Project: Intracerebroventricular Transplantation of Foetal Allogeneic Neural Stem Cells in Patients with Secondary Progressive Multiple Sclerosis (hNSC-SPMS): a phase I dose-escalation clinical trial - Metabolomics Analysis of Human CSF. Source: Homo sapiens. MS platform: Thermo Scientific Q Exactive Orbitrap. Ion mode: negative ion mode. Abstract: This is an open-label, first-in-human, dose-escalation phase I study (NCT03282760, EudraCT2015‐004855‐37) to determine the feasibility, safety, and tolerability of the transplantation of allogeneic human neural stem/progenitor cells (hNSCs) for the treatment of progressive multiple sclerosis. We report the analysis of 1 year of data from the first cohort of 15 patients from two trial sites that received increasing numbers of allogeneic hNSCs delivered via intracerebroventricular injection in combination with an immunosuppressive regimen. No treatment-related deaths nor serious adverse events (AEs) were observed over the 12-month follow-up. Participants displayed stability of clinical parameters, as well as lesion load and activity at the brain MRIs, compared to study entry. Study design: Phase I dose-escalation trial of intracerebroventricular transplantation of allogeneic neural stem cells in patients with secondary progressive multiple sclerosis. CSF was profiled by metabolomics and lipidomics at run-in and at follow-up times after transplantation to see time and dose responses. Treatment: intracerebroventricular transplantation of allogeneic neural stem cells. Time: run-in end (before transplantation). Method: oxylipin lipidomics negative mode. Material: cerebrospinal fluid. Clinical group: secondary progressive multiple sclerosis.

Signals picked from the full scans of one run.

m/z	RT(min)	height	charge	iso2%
148.051	0.38	3.7e5	1	-
288.937	0.54	5.9e5	-	-
272.959	0.56	8.4e6	1	27
130.983	0.56	2.5e6	1	14
386.940	0.56	1.6e6	-	-
275.906	0.56	9.6e5	1	14
270.980	0.56	8.0e5	1	-
156.998	0.56	7.5e5	1	14
387.941	0.56	6.9e5	-	-
388.937	0.56	6.2e5	1	12
262.930	0.56	5.0e5	1	55
148.949	0.56	4.3e5	1	42
244.964	0.57	1.6e6	1	30
304.909	0.57	6.3e5	1	21
158.978	0.58	7.1e6	1	14
159.978	0.58	8.7e5	-	-
340.947	0.58	4.9e5	1	28
408.934	0.58	1.1e6	1	25
544.909	0.58	7.7e5	1	28
476.921	0.58	7.5e5	1	-
226.966	0.59	6.5e6	1	14
612.896	0.59	7.0e5	1	32
680.884	0.59	4.9e5	1	32
326.903	0.59	4.1e5	-	-
365.888	0.59	3.6e5	-	-
748.871	0.59	3.6e5	1	-
362.941	0.59	7.4e6	1	13
294.953	0.59	5.3e6	1	13
566.903	0.59	2.3e6	1	16
430.928	0.59	2.3e6	1	14
498.916	0.59	2.0e6	1	-
634.891	0.59	2.0e6	1	19
394.891	0.59	8.1e5	-	-
702.878	0.60	1.5e6	1	18
770.866	0.60	1.3e6	1	17
248.960	0.60	1.7e7	1	-
316.948	0.60	1.7e7	1	2
112.984	0.60	1.3e7	1	-
588.898	0.60	1.3e7	1	4
520.910	0.60	1.3e7	1	4
452.923	0.60	1.2e7	1	3
384.935	0.60	1.2e7	1	-
656.885	0.60	8.1e6	1	4
724.873	0.60	6.4e6	1	5
792.860	0.60	4.6e6	1	5
180.972	0.60	4.4e6	-	-
758.867	0.60	7.2e5	-	-
604.872	0.60	5.1e5	-	-
536.884	0.60	4.4e5	-	-
740.847	0.60	4.2e5	-	-
672.859	0.60	3.8e5	-	-
442.894	0.61	2.1e6	-	-
646.857	0.61	2.0e6	-	-
374.907	0.61	1.9e6	-	-
648.854	0.61	6.4e5	-	-
254.917	0.61	4.1e5	-	-
296.890	0.62	4.1e6	-	-
238.931	0.62	3.5e6	-	-
306.919	0.62	3.0e6	-	-
298.887	0.62	2.5e6	-	-
364.878	0.62	1.4e6	-	-
170.943	0.62	1.1e6	-	-
240.929	0.62	1.1e6	-	-
432.865	0.62	1.0e6	-	-
308.916	0.62	9.4e5	-	-
490.824	0.62	9.2e5	-	-
366.875	0.62	8.9e5	-	-
284.925	0.62	7.4e5	-	-
352.912	0.62	6.9e5	-	-
342.883	0.62	4.4e5	-	-
186.929	0.62	4.2e5	-	-
172.940	0.62	3.6e5	-	-
102.955	0.62	3.7e6	-	-
228.903	0.62	2.9e6	-	-
230.900	0.62	1.8e6	-	-
104.952	0.62	1.4e6	-	-
216.937	0.62	1.1e6	1	45
244.888	0.62	4.8e5	-	-
300.884	0.62	4.0e5	-	-
148.949	0.63	1.4e6	1	49
532.719	0.63	9.4e5	-	-
234.859	0.63	7.6e5	-	-
598.710	0.63	7.0e5	-	-
412.808	0.63	6.2e5	-	-
600.707	0.63	5.9e5	-	-
236.856	0.63	5.2e5	-	-
270.992	0.63	4.5e5	-	-
658.666	0.63	4.2e5	-	-
340.917	0.63	4.2e5	-	-
176.900	0.63	4.1e5	-	-
416.802	0.63	3.8e5	-	-
292.818	0.63	3.7e5	-	-
534.716	0.63	3.7e5	-	-
596.713	0.63	3.6e5	-	-
294.815	0.63	3.5e5	-	-
286.862	0.63	4.9e6	-	-
288.859	0.63	4.7e6	-	-
218.874	0.63	3.5e6	-	-
157.011	0.63	2.7e6	1	-
290.856	0.63	1.6e6	-	-
472.763	0.63	1.2e6	-	-
530.722	0.63	1.2e6	-	-
588.681	0.63	1.1e6	-	-
590.678	0.63	1.1e6	-	-
470.766	0.63	8.3e5	-	-
332.885	0.63	8.0e5	-	-
414.805	0.63	8.0e5	-	-
474.760	0.63	7.9e5	-	-
348.814	0.63	7.6e5	-	-
402.779	0.63	7.3e5	-	-
648.637	0.63	6.8e5	-	-
528.725	0.63	6.2e5	-	-
646.640	0.63	5.9e5	-	-
592.675	0.63	5.9e5	-	-
586.684	0.63	5.1e5	-	-
272.929	0.63	4.6e5	-	-
656.669	0.63	4.5e5	-	-
203.004	0.63	4.1e5	-	-
706.595	0.63	3.7e5	-	-
278.830	0.64	1.2e7	-	-
220.871	0.64	3.5e6	-	-
462.735	0.64	2.2e6	-	-
580.649	0.64	1.8e6	-	-
520.693	0.64	1.8e6	-	-
464.731	0.64	1.8e6	-	-
522.690	0.64	1.8e6	-	-
346.817	0.64	1.7e6	-	-
578.652	0.64	1.7e6	-	-
201.038	0.64	1.4e6	-	-
344.820	0.64	1.3e6	-	-
404.776	0.64	1.2e6	-	-
582.646	0.64	1.2e6	-	-
160.914	0.64	1.2e6	-	-
460.738	0.64	1.1e6	-	-
222.868	0.64	1.1e6	-	-
524.687	0.64	1.0e6	-	-
638.608	0.64	9.3e5	-	-
162.911	0.64	8.6e5	-	-
518.696	0.64	8.1e5	-	-
466.728	0.64	8.1e5	-	-
406.773	0.64	7.6e5	-	-
640.605	0.64	6.7e5	-	-
576.655	0.64	6.7e5	-	-
696.567	0.64	5.4e5	-	-
156.998	0.64	4.8e5	-	-
650.634	0.64	4.1e5	-	-
276.833	0.64	9.8e6	1	-
280.827	0.64	6.0e6	-	-
282.824	0.64	1.3e6	-	-
636.611	0.64	7.0e5	-	-
698.564	0.64	5.3e5	-	-
584.643	0.64	4.5e5	-	-
338.785	0.65	2.0e6	-	-
512.661	0.65	3.5e6	-	-
124.990	0.65	5.7e5	-	-
452.706	0.66	4.2e6	-	-
568.623	0.66	2.8e6	-	-
628.579	0.66	1.5e6	-	-
574.614	0.66	1.4e6	-	-
508.624	0.66	8.9e5	-	-
500.090	0.66	5.4e5	-	-
203.020	0.66	1.2e6	-	-
586.594	0.66	5.0e5	-	-
497.093	0.67	2.4e6	1	56
626.582	0.67	1.2e6	-	-
688.535	0.67	9.4e5	-	-
619.549	0.67	7.3e5	-	-
458.697	0.67	7.2e5	-	-
682.498	0.67	6.2e5	-	-
684.542	0.67	5.3e5	-	-
617.552	0.67	4.6e5	-	-
142.914	0.67	4.1e5	-	-
652.545	0.67	4.1e5	-	-
594.585	0.67	3.8e5	-	-
564.585	0.67	3.8e6	-	-
506.626	0.67	2.5e6	-	-
514.658	0.67	2.3e6	-	-
138.920	0.67	2.3e6	1	78
394.747	0.67	2.0e6	-	-
448.668	0.67	2.0e6	-	-
556.597	0.67	1.9e6	-	-
334.791	0.67	1.8e6	-	-
396.744	0.67	1.8e6	-	-
576.565	0.67	1.4e6	-	-
647.529	0.67	5.4e5	-	-
634.524	0.67	4.8e5	-	-
156.877	0.67	4.4e5	-	-
576.611	0.67	4.3e5	-	-
626.540	0.67	3.9e5	-	-
288.769	0.67	3.7e5	-	-
438.849	0.67	3.6e5	-	-
434.855	0.67	3.5e5	-	-
152.883	0.68	1.1e7	-	-
326.760	0.68	1.1e7	-	-
328.757	0.68	8.5e6	-	-
500.636	0.68	6.0e6	1	-
384.718	0.68	4.6e6	-	-
510.664	0.68	3.2e6	-	-
440.680	0.68	3.0e6	-	-
336.789	0.68	2.9e6	-	-
572.617	0.68	2.6e6	-	-
388.712	0.68	2.4e6	-	-
382.721	0.68	2.0e6	-	-
676.509	0.68	1.8e6	1	106
274.792	0.68	1.8e6	-	-
284.775	0.68	1.5e6	-	-
508.667	0.68	1.3e6	-	-
686.538	0.68	1.0e6	-	-
286.772	0.68	1.0e6	-	-
332.751	0.68	9.3e5	-	-
132.885	0.68	8.1e5	-	-
390.709	0.68	7.9e5	-	-
520.604	0.68	7.5e5	-	-
624.541	0.68	7.5e5	-	-
649.527	0.68	6.8e5	1	43
462.645	0.68	5.9e5	-	-
568.580	0.68	5.0e5	-	-
494.811	0.68	4.5e5	-	-
654.541	0.68	4.4e5	1	-
400.692	0.68	4.2e5	-	-
746.494	0.68	4.0e5	-	-
692.482	0.68	3.8e5	-	-
653.543	0.68	3.7e5	-	-
625.561	0.68	3.7e5	1	-
268.801	0.69	5.3e7	-	-
266.804	0.69	3.4e7	-	-
150.886	0.69	1.1e7	-	-
272.795	0.69	1.1e7	-	-
560.591	0.69	8.4e6	1	85
444.674	0.69	7.9e6	-	-
502.633	0.69	7.8e6	1	72
442.677	0.69	7.3e6	-	-
558.594	0.69	6.0e6	-	-
324.763	0.69	5.6e6	-	-
446.671	0.69	5.3e6	-	-
386.715	0.69	4.6e6	-	-
794.423	0.69	4.1e6	1	80
330.754	0.69	3.7e6	-	-
570.620	0.69	3.6e6	-	-
792.426	0.69	3.4e6	-	-
620.547	0.69	2.9e6	1	58
618.550	0.69	2.8e6	-	-
498.639	0.69	2.1e6	-	-
128.891	0.69	2.0e6	1	102
790.429	0.69	1.5e6	-	-
630.576	0.69	1.3e6	-	-
680.502	0.69	1.3e6	-	-
578.562	0.69	1.2e6	-	-
392.750	0.69	1.1e6	-	-
674.512	0.69	1.0e6	1	-
571.112	0.69	9.6e5	1	71
518.606	0.69	9.4e5	-	-
460.648	0.69	9.4e5	-	-
736.464	0.69	9.3e5	1	76
516.655	0.69	9.2e5	-	-
566.626	0.69	9.2e5	-	-
282.778	0.69	9.0e5	-	-
458.651	0.69	8.1e5	-	-
734.467	0.69	7.7e5	1	-
580.559	0.69	7.5e5	-	-
632.573	0.69	6.3e5	-	-
590.569	0.69	5.5e5	-	-
589.571	0.69	5.1e5	-	-
648.527	0.69	4.9e5	-	-
205.017	0.69	4.6e5	-	-
614.556	0.69	4.5e5	-	-
636.521	0.69	4.4e5	-	-
694.480	0.69	4.0e5	-	-
744.498	0.69	3.7e5	-	-
344.731	0.69	3.5e5	-	-
270.798	0.69	3.5e7	-	-
210.842	0.69	1.3e7	-	-
208.845	0.69	9.7e6	-	-
212.839	0.69	6.1e6	-	-
454.703	0.69	4.1e6	-	-
154.880	0.69	3.9e6	-	-
456.700	0.69	2.3e6	-	-
616.553	0.69	1.7e6	-	-
798.417	0.69	1.7e6	-	-
566.582	0.69	1.6e6	-	-
516.609	0.69	7.3e5	-	-
378.818	0.69	7.0e5	-	-
340.782	0.69	6.3e5	-	-
450.665	0.69	5.6e5	-	-
436.852	0.69	5.1e5	-	-
342.733	0.69	5.0e5	-	-
591.568	0.69	5.0e5	-	-
528.634	0.69	4.4e5	-	-
470.676	0.69	4.2e5	-	-
468.679	0.69	4.2e5	-	-
588.591	0.69	4.2e5	-	-
496.808	0.69	3.9e5	-	-
623.565	0.69	3.9e5	-	-
215.032	0.70	4.1e7	1	33
450.709	0.70	1.9e6	-	-
574.568	0.70	9.5e5	-	-
398.741	0.70	8.5e5	-	-
192.975	0.70	7.6e5	-	-
129.018	0.70	6.4e5	-	-
690.531	0.70	5.4e5	-	-
194.985	0.70	4.4e5	-	-
402.689	0.70	4.3e5	-	-
584.597	0.70	4.0e5	-	-
526.637	0.70	3.8e5	-	-
788.432	0.70	3.6e5	-	-
175.024	0.70	4.2e6	1	-
322.856	0.70	2.5e6	-	-
167.020	0.70	2.2e6	-	-
199.037	0.70	1.2e6	-	-
380.815	0.70	1.2e6	-	-
182.946	0.70	1.2e6	-	-
184.943	0.70	9.5e5	-	-
204.941	0.70	9.1e5	-	-
264.898	0.70	8.3e5	-	-
496.732	0.70	6.5e5	-	-
438.773	0.70	6.3e5	-	-
556.688	0.70	5.4e5	-	-
612.649	0.70	5.0e5	-	-
554.691	0.70	4.9e5	-	-
506.760	0.70	4.3e5	-	-
237.002	0.70	3.9e5	-	-
672.605	0.70	3.8e5	-	-
194.972	0.70	3.5e5	-	-
146.982	0.71	1.0e7	1	32
135.029	0.71	3.2e6	1	-
201.038	0.71	2.2e6	-	-
320.859	0.71	2.2e6	-	-
192.988	0.71	1.3e6	-	-
324.853	0.71	1.2e6	-	-
160.998	0.71	1.0e6	-	-
189.040	0.71	9.3e5	-	-
128.034	0.71	8.9e5	-	-
226.996	0.71	8.9e5	-	-
262.900	0.71	8.0e5	-	-
382.812	0.71	7.7e5	-	-
173.008	0.71	5.9e5	-	-
498.729	0.71	5.6e5	-	-
206.938	0.71	5.3e5	-	-
614.646	0.71	5.1e5	-	-
440.770	0.71	4.5e5	-	-
616.643	0.71	4.0e5	-	-
185.993	0.71	4.0e5	-	-
436.776	0.71	3.8e5	-	-
378.893	0.71	3.7e5	-	-
247.044	0.71	3.5e5	-	-
269.088	0.71	3.6e6	1	-
103.039	0.71	1.1e6	-	-
330.888	0.71	9.0e5	-	-
217.048	0.71	7.0e5	-	-
119.034	0.71	6.6e5	-	-
142.998	0.71	5.3e5	-	-
390.844	0.71	5.1e5	-	-
388.846	0.71	4.5e5	-	-
275.054	0.71	3.6e5	-	-
157.011	0.72	1.6e6	-	-
106.040	0.72	8.5e5	-	-
113.023	0.72	8.5e5	-	-
117.054	0.72	6.7e5	-	-
530.722	0.72	8.6e5	-	-
588.681	0.72	7.7e5	-	-
470.766	0.72	5.9e5	-	-
648.637	0.72	4.9e5	-	-
528.725	0.72	4.3e5	-	-
646.640	0.72	4.1e5	-	-
276.513	0.72	3.9e5	-	-
412.808	0.72	3.6e5	-	-
179.055	0.73	3.9e6	1	-
225.061	0.73	1.6e6	1	-
228.903	0.73	1.3e6	-	-
296.890	0.73	9.7e5	-	-
181.071	0.73	9.2e5	-	-
472.763	0.73	9.1e5	-	-
112.984	0.73	8.2e5	-	-
590.678	0.73	7.3e5	-	-
532.719	0.73	6.3e5	-	-
197.022	0.73	6.2e5	-	-
271.017	0.73	6.0e5	-	-
474.760	0.73	5.9e5	-	-
354.849	0.73	5.6e5	-	-
143.034	0.73	5.1e5	-	-
356.846	0.73	5.1e5	-	-
414.805	0.73	4.7e5	-	-
209.066	0.73	4.7e5	-	-
271.268	0.73	4.4e5	-	-
592.675	0.73	3.9e5	-	-
540.751	0.73	3.9e5	-	-
238.931	0.73	3.8e5	-	-
195.050	0.73	3.7e5	-	-
230.900	0.73	8.8e5	-	-
101.023	0.73	6.4e5	-	-
298.887	0.73	6.1e5	-	-
170.943	0.73	4.6e5	-	-
161.045	0.74	1.5e6	1	-
145.061	0.74	2.5e6	1	-
127.050	0.74	3.8e5	-	-
191.019	0.75	4.3e6	-	-
111.007	0.75	3.7e5	-	-
216.012	0.76	3.9e5	-	-
134.894	0.80	6.8e5	-	-
130.888	0.80	3.8e6	1	42
